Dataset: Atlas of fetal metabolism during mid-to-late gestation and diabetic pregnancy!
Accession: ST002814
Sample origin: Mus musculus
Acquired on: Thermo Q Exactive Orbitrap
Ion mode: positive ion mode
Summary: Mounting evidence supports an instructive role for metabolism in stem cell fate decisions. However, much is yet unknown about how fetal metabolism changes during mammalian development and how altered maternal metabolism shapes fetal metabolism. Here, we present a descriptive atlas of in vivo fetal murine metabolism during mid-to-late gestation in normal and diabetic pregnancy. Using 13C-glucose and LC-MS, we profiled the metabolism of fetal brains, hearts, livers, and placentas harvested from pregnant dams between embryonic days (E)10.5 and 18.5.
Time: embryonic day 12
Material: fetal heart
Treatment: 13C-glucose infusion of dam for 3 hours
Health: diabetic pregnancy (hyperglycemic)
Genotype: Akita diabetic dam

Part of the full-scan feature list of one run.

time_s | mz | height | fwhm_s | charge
184 | 330.1690 | 4.2e4 | 81 | -
184 | 271.2258 | 3.6e4 | 25 | -
184 | 452.3202 | 2.8e4 | 50 | -
184 | 164.0914 | 2.5e4 | 50 | -
187 | 282.3085 | 1.2e5 | 22 | -
187 | 282.1550 | 1.2e5 | 59 | -
187 | 134.0809 | 9.9e4 | 37 | -
187 | 282.2320 | 8.4e4 | 25 | -
187 | 220.1265 | 5.4e4 | 59 | -
187 | 203.0909 | 4.1e4 | 50 | -
187 | 151.0611 | 3.3e4 | 56 | -
187 | 378.0699 | 3.2e4 | 47 | -
187 | 211.1435 | 2.6e4 | 53 | -
187 | 426.3560 | 2.3e4 | 19 | -
191 | 282.4071 | 8.9e4 | 28 | -
191 | 220.2056 | 4.8e4 | 50 | -
191 | 243.0832 | 4.3e4 | 40 | -
191 | 238.1277 | 3.9e4 | 50 | -
191 | 220.1399 | 3.1e4 | 25 | -
191 | 249.1033 | 2.3e4 | 34 | -
191 | 272.1848 | 2.1e4 | 18 | -
194 | 186.1120 | 1.4e5 | 66 | -
194 | 283.1027 | 6.7e4 | 41 | -
194 | 220.0789 | 6.2e4 | 44 | -
194 | 180.1014 | 4.4e4 | 44 | -
194 | 401.1578 | 3.7e4 | 28 | -
194 | 329.0039 | 3.3e4 | 176 | -
194 | 462.1490 | 3.1e4 | 31 | -
194 | 172.1691 | 2.7e4 | 19 | -
194 | 274.1640 | 2.4e4 | 50 | -
197 | 282.2220 | 2.2e5 | 25 | -
197 | 150.1121 | 1.8e5 | 47 | -
197 | 238.0928 | 5.5e4 | 34 | -
197 | 221.1147 | 4.5e4 | 50 | -
197 | 549.3740 | 3.5e4 | 15 | -
197 | 113.0346 | 3.4e4 | 44 | -
197 | 441.1502 | 3.0e4 | 25 | -
197 | 390.2221 | 2.6e4 | 63 | -
197 | 292.2260 | 2.5e4 | 15 | -
197 | 244.1173 | 2.4e4 | 79 | -
